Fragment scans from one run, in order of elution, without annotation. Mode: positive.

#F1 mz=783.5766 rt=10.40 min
140.982	8
229.143	8
293.946	8
311.704	8
381.226	10
394.766	9
446.297	9
491.220	8
559.524	11
559.883	8
620.402	8
633.327	10
697.912	9
723.533	8
725.836	11
740.222	10
756.889	11
767.279	9
781.617	8
781.767	10
782.053	31
783.571	100

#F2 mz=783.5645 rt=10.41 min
99.078	9
299.140	9
363.819	12
364.240	12
366.006	15
381.179	9
398.294	11
417.340	10
559.521	12
632.432	9
634.433	11
687.946	10
696.022	10
725.490	25
726.157	22
726.492	18
729.606	10
745.874	11
757.170	11
781.286	14
782.035	22
783.568	100

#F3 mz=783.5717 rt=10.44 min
123.035	8
181.089	10
206.142	9
283.125	9
306.204	10
385.183	11
429.261	10
447.249	9
516.365	8
531.047	8
571.370	8
726.143	9
726.843	8
746.320	9
761.524	9
780.996	8
781.040	8
781.365	9
781.562	11
781.644	12
782.051	23
783.570	100

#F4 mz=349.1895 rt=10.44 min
85.103	6
134.999	6
183.061	8
211.166	5
213.049	6
215.034	7
229.145	5
239.949	6
261.109	7
262.129	5
277.068	4
283.967	5
291.113	4
291.192	9
309.315	5
329.115	5
347.181	12
347.221	4
347.264	5
349.188	100

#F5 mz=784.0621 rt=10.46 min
124.087	17
264.178	18
273.182	19
283.116	22
329.151	19
337.044	19
337.182	19
351.137	20
393.197	19
571.732	19
583.476	28
668.907	30
735.564	22
769.849	18
781.043	27
781.097	22
781.602	22
781.777	18
782.043	63
782.094	22
782.292	97
782.536	100

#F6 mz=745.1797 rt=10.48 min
123.040	6
247.832	6
277.788	8
401.247	6
408.758	7
458.299	6
487.331	6
497.345	7
527.690	6
558.452	7
626.753	7
630.715	6
666.952	7
670.444	7
678.995	6
684.458	8
724.993	7
725.148	6
738.507	8
743.368	7
743.515	8
745.178	100

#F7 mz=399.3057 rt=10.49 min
115.965	8
116.968	4
117.962	5
131.083	4
131.972	5
167.071	6
179.978	4
215.183	4
219.140	5
249.924	4
253.946	4
287.152	4
329.158	4
357.985	5
367.995	7
368.999	5
373.958	4
378.004	11
383.327	6
397.183	9
397.296	9
399.310	100

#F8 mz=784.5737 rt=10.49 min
181.029	16
435.268	20
487.193	17
503.311	16
505.003	18
619.015	19
624.032	16
691.822	17
771.636	16
776.837	19
778.737	22
779.875	27
781.800	20
782.068	26
782.141	16
782.278	54
782.346	36
782.392	26
782.525	60
782.796	76
783.034	50
784.570	100

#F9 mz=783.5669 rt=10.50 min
131.070	4
235.180	5
245.829	4
285.090	5
312.037	6
438.289	9
487.112	5
670.955	5
746.298	5
759.513	15
780.782	10
781.056	4
781.088	7
781.252	9
781.337	9
781.539	11
781.595	5
781.639	10
781.764	5
781.963	5
782.033	27
783.572	100

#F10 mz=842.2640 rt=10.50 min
261.126	25
263.156	35
279.024	28
305.862	28
313.195	46
372.252	27
417.248	32
612.411	32
622.957	28
757.524	27
801.205	29
836.845	26
837.595	27
837.850	29
838.261	30
838.854	26
839.570	42
839.783	31
840.263	31
840.333	100
840.524	28
840.575	58

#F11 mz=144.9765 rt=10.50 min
121.966	100
123.967	7
131.961	51
133.959	7
